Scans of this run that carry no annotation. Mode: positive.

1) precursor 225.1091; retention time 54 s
mz|Relative [%]
101.056|9
131.066|8
149.135|10
165.090|8
167.070|8
207.057|8
207.134|11
209.110|15
209.157|13
225.109|100

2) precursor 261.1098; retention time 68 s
mz|Relative [%]
132.099|27
143.102|15
151.078|13
169.089|14
206.994|14
207.134|14
227.164|18
243.191|14
245.065|24
261.107|100

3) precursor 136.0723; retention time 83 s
mz|Relative [%]
79.051|8
107.069|7
117.089|4
124.034|8
126.043|10
127.057|14
136.074|100

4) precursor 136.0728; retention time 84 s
mz|Relative [%]
89.941|11
90.946|8
107.087|11
117.106|5
118.938|6
120.035|8
127.050|7
136.074|100

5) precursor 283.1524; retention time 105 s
mz|Relative [%]
109.029|21
111.115|17
121.027|21
169.112|18
191.151|19
223.092|41
240.235|16
247.068|16
265.143|17
283.149|100

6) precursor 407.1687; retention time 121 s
mz|Relative [%]
101.076|5
125.000|8
157.122|10
169.024|9
205.080|6
223.094|7
225.072|7
303.083|20
304.088|8
407.167|100

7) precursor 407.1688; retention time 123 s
mz|Relative [%]
124.997|19
133.090|22
157.121|15
209.080|51
227.091|26
233.072|17
303.086|58
303.119|17
304.085|16
407.171|100

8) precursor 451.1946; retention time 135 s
mz|Relative [%]
124.999|20
169.025|8
233.077|14
239.090|8
241.143|12
251.125|52
267.122|12
291.083|10
331.111|8
451.194|100

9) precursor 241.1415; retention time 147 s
mz|Relative [%]
99.042|9
109.063|7
149.096|10
167.105|6
207.074|6
207.140|18
223.132|13
225.112|8
225.148|9
241.141|100

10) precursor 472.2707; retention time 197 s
mz|Relative [%]
89.059|26
133.085|100
151.099|26
177.114|30
195.121|52
239.146|46
283.172|38
327.201|65
391.198|31
469.272|31

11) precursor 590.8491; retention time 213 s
mz|Relative [%]
109.028|47
133.084|100
177.112|56
195.127|50
239.153|48
283.174|65
300.205|81
373.183|49
388.257|49
437.235|64

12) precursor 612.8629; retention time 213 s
mz|Relative [%]
133.086|43
239.149|40
283.173|43
305.158|29
349.182|71
371.226|35
393.208|55
437.239|30
481.258|40
611.330|100

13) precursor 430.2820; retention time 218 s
mz|Relative [%]
89.061|53
103.075|100
133.085|57
177.109|33
233.077|28
239.144|28
377.229|29
393.305|32
421.775|33
430.284|31

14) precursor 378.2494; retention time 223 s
mz|Relative [%]
89.061|32
99.045|37
113.059|37
119.084|34
233.187|37
343.176|32
343.215|100
344.219|84
361.242|33
376.191|46

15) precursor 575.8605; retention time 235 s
mz|Relative [%]
89.060|48
103.074|62
117.087|16
133.085|100
147.099|54
177.112|40
185.080|18
221.135|19
227.126|16
337.102|16

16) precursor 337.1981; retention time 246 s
mz|Relative [%]
109.066|1
134.102|1
183.101|1
303.199|1
319.190|3
320.193|2
335.150|2
335.186|8
335.219|5
337.199|100

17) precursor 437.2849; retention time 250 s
mz|Relative [%]
243.121|4
261.108|4
319.153|3
377.236|5
417.257|5
419.243|3
419.275|4
435.234|42
435.270|57
437.287|100

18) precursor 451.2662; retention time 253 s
mz|Relative [%]
155.068|12
217.106|6
335.183|23
389.181|9
393.226|8
431.262|12
433.207|42
434.210|13
449.247|23
451.267|100

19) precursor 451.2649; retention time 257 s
mz|Relative [%]
155.070|7
244.123|6
251.126|7
309.164|10
335.182|9
414.222|7
433.204|16
433.251|8
449.249|24
451.265|100

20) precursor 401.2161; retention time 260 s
mz|Relative [%]
97.066|31
123.082|34
227.130|37
365.231|41
367.239|29
381.264|28
383.204|43
383.236|52
399.238|28
401.222|100

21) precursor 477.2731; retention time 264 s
mz|Relative [%]
227.125|55
245.138|48
267.156|35
271.153|49
289.166|57
441.246|62
443.263|55
459.257|100
475.234|35
475.266|59

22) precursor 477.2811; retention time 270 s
mz|Relative [%]
165.086|12
227.127|22
245.143|16
251.123|12
443.271|28
459.220|16
459.264|16
475.222|16
475.269|100
477.281|82

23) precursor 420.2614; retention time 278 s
mz|Relative [%]
203.124|16
213.111|19
227.131|36
241.144|17
259.155|31
260.159|18
383.243|20
385.223|34
401.255|100
402.265|23

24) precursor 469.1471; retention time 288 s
mz|Relative [%]
99.043|12
211.131|8
245.075|23
267.162|8
293.171|8
435.275|14
466.245|19
467.255|33
467.291|13
469.148|100

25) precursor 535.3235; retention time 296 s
mz|Relative [%]
184.073|18
267.157|9
335.181|7
393.225|7
419.238|18
501.319|7
518.322|15
519.331|12
533.306|41
535.324|100

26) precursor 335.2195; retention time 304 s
mz|Relative [%]
95.049|4
145.099|4
150.057|4
151.109|6
221.082|4
223.092|4
237.109|6
270.193|4
333.167|5
335.218|100

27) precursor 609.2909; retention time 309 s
mz|Relative [%]
209.077|5
227.125|5
421.186|4
423.197|5
435.203|4
589.340|4
606.412|5
607.310|10
607.341|12
609.289|100

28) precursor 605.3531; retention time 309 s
mz|Relative [%]
189.112|46
213.110|30
227.127|100
387.239|38
413.218|33
445.245|40
569.297|61
587.338|36
603.385|67
605.360|45

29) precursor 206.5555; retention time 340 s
mz|Relative [%]
105.032|100
119.085|13
125.095|17
137.013|13
149.100|16
160.991|29
179.000|45
196.052|17
197.010|25
201.005|18

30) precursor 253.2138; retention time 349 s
mz|Relative [%]
95.085|7
97.103|6
111.118|7
137.131|8
147.113|10
179.108|7
195.103|8
235.206|16
243.117|7
253.212|100

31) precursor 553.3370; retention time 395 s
mz|Relative [%]
133.087|7
227.128|10
291.194|12
365.233|8
393.226|10
473.340|7
535.329|10
537.337|6
551.351|15
553.335|100

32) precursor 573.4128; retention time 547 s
mz|Relative [%]
227.133|1
245.142|2
315.160|1
317.172|87
318.174|19
319.180|2
539.432|2
571.405|7
571.440|4
573.412|100

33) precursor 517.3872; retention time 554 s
mz|Relative [%]
195.140|2
231.092|1
233.114|45
234.117|5
235.130|4
251.124|2
261.148|2
514.422|3
515.363|3
517.386|100

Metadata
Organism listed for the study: Homo sapiens
Mass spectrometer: maXis
Preparation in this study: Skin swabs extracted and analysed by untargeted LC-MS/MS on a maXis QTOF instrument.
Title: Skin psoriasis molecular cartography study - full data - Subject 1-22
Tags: Skin, Psoriasis
